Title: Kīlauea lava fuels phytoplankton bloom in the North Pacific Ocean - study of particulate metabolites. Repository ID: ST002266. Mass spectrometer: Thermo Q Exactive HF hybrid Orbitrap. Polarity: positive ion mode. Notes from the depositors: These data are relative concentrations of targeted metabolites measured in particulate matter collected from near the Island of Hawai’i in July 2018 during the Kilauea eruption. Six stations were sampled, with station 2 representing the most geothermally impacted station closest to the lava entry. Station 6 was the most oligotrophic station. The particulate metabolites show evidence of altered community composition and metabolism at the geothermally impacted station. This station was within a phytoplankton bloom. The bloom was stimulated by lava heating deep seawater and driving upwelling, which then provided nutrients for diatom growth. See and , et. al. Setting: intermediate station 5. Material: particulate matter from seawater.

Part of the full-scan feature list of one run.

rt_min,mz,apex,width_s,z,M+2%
4.80,99.014,4.0e4,3,-,-
4.82,111.021,5.2e5,5,-,-
4.83,156.991,2.2e5,4,-,-
4.84,95.050,7.8e5,2,-,-
4.84,158.003,6.9e5,6,-,-
4.85,348.933,3.4e4,36,-,-
4.85,119.086,3.3e4,15,-,-
4.86,103.956,2.6e5,13,-,-
4.86,578.339,4.0e4,2,-,-
4.88,99.014,3.6e4,5,-,-
4.88,95.050,7.4e5,2,-,-
4.88,260.001,1.9e5,362,-,-
4.88,222.604,5.3e4,8,-,-
4.89,103.956,2.8e5,39,-,-
4.89,188.563,1.8e5,3,-,-
4.89,111.522,5.9e4,5,-,-
4.89,281.222,3.8e4,2,-,-
4.89,111.021,5.4e5,3,-,-
4.89,437.184,4.7e4,2,-,-
4.89,157.086,3.7e4,7,-,-
4.89,173.960,3.5e4,39,-,-
4.90,147.984,3.0e5,343,-,-
4.91,120.024,3.4e5,3,-,-
4.91,111.522,6.2e4,4,-,-
4.91,279.207,1.1e5,3,1,-
4.91,180.096,6.3e4,1,-,-
4.92,134.090,3.7e5,1,-,-
4.92,111.538,5.0e4,8,-,-
4.92,99.014,4.0e4,4,-,-
4.92,220.097,3.7e4,3,-,-
4.93,183.111,1.0e5,2,-,-
4.94,133.084,7.3e5,2,-,-
4.94,172.071,9.3e4,3,2,-
4.94,307.087,5.2e4,3,-,-
4.94,318.181,3.7e4,2,-,-
4.94,157.086,3.4e4,5,-,-
4.95,122.089,1.3e5,3,-,-
4.95,292.092,6.9e4,4,-,-
4.95,113.108,6.3e4,209,-,-
4.95,266.061,4.5e4,4,-,-
